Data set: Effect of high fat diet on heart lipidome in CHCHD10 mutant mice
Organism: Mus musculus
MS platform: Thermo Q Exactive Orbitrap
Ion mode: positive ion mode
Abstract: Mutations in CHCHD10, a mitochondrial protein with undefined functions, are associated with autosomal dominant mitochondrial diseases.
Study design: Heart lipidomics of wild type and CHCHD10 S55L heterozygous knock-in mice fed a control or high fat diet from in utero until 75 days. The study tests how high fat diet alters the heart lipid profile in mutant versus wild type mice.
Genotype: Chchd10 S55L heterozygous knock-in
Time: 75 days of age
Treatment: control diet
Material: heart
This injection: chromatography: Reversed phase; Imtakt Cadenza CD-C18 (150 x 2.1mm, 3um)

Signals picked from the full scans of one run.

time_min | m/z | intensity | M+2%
5.25 | 452.276 | 2.3e5 | -
5.25 | 1073.558 | 2.2e5 | -
5.27 | 516.305 | 6.5e5 | -
5.27 | 532.279 | 3.0e5 | -
5.27 | 266.283 | 2.5e5 | -
5.29 | 284.294 | 8.0e5 | -
5.33 | 662.277 | 5.1e5 | -
5.33 | 622.263 | 3.3e5 | -
5.35 | 623.318 | 7.8e5 | -
5.35 | 1067.604 | 6.9e5 | -
5.35 | 1087.667 | 5.1e5 | -
5.35 | 651.407 | 4.2e5 | -
5.35 | 408.248 | 2.4e5 | -
5.35 | 605.306 | 2.0e5 | -
5.35 | 578.390 | 1.9e5 | -
5.37 | 502.327 | 1.6e6 | -
5.37 | 363.288 | 1.2e6 | -
5.37 | 619.255 | 4.6e5 | -
5.37 | 729.404 | 4.0e5 | -
5.37 | 526.312 | 2.0e5 | -
5.39 | 1045.623 | 8.9e5 | -
5.39 | 610.308 | 8.8e5 | -
5.39 | 627.297 | 8.3e5 | -
5.39 | 399.249 | 7.5e5 | -
5.39 | 604.290 | 5.8e5 | -
5.39 | 1089.681 | 5.1e5 | -
5.39 | 645.299 | 4.5e5 | -
5.39 | 868.509 | 3.5e5 | -
5.39 | 564.392 | 2.0e5 | -
5.41 | 592.336 | 8.0e5 | -
5.41 | 643.271 | 3.1e5 | -
5.43 | 610.348 | 2.6e6 | 6
5.43 | 1043.604 | 7.2e5 | -
5.43 | 583.297 | 3.8e5 | -
5.43 | 608.309 | 3.3e5 | -
5.43 | 632.330 | 2.4e5 | -
5.45 | 524.273 | 2.3e6 | -
5.45 | 554.286 | 2.1e6 | -
5.45 | 361.272 | 1.5e6 | -
5.45 | 572.333 | 1.1e6 | -
5.45 | 546.255 | 4.9e5 | -
5.45 | 540.248 | 3.3e5 | -
5.45 | 576.268 | 2.9e5 | -
5.45 | 279.158 | 2.4e5 | -
5.45 | 649.332 | 2.2e5 | -
5.47 | 786.598 | 2.5e6 | -
5.47 | 376.258 | 1.3e6 | -
5.47 | 452.275 | 9.5e5 | -
5.47 | 874.782 | 4.1e5 | -
5.47 | 389.303 | 2.9e5 | -
5.48 | 758.567 | 1.3e6 | -
5.48 | 784.582 | 7.3e5 | -
5.48 | 782.567 | 5.8e5 | -
5.48 | 599.318 | 4.7e5 | -
5.48 | 806.567 | 4.1e5 | -
5.48 | 326.377 | 3.9e5 | -
5.48 | 808.581 | 3.7e5 | -
5.48 | 338.229 | 2.5e5 | -
5.48 | 290.268 | 1.9e5 | -
5.50 | 339.288 | 1.0e6 | -
5.50 | 655.314 | 5.4e5 | -
5.50 | 621.300 | 3.8e5 | -
5.52 | 595.284 | 7.1e5 | -
5.52 | 281.294 | 2.5e5 | -
5.52 | 389.111 | 2.5e5 | -
5.52 | 252.268 | 2.1e5 | -
5.54 | 555.291 | 2.3e6 | 5
5.54 | 573.302 | 1.4e6 | -
5.54 | 468.367 | 6.6e5 | -
5.54 | 516.248 | 4.3e5 | -
5.54 | 955.575 | 2.7e5 | -
5.54 | 628.300 | 2.0e5 | -
5.54 | 758.219 | 1.9e5 | -
5.56 | 500.273 | 3.4e6 | -
5.56 | 337.273 | 2.4e6 | 4
5.56 | 1039.669 | 2.3e6 | 22
5.56 | 303.231 | 1.5e6 | -
5.56 | 1061.651 | 7.6e5 | -
5.56 | 997.622 | 7.6e5 | -
5.56 | 548.333 | 7.5e5 | -
5.56 | 1019.605 | 7.3e5 | -
5.56 | 313.273 | 6.0e5 | -
5.56 | 522.256 | 5.7e5 | -
5.56 | 862.553 | 4.6e5 | -
5.56 | 1041.586 | 2.9e5 | -
5.56 | 343.223 | 2.4e5 | -
5.56 | 598.348 | 2.4e5 | -
5.56 | 979.575 | 2.2e5 | -
5.58 | 586.349 | 3.0e6 | 7
5.58 | 528.307 | 1.4e6 | -
5.58 | 610.308 | 6.1e5 | -
5.58 | 498.282 | 2.3e5 | -
5.60 | 508.338 | 8.7e5 | -
5.60 | 956.580 | 3.2e5 | -
5.60 | 662.278 | 3.0e5 | -
5.60 | 550.288 | 2.4e5 | -
5.60 | 904.617 | 2.2e5 | -
5.62 | 482.323 | 1.6e6 | -
5.62 | 398.325 | 1.2e6 | -
5.62 | 450.356 | 9.6e5 | -
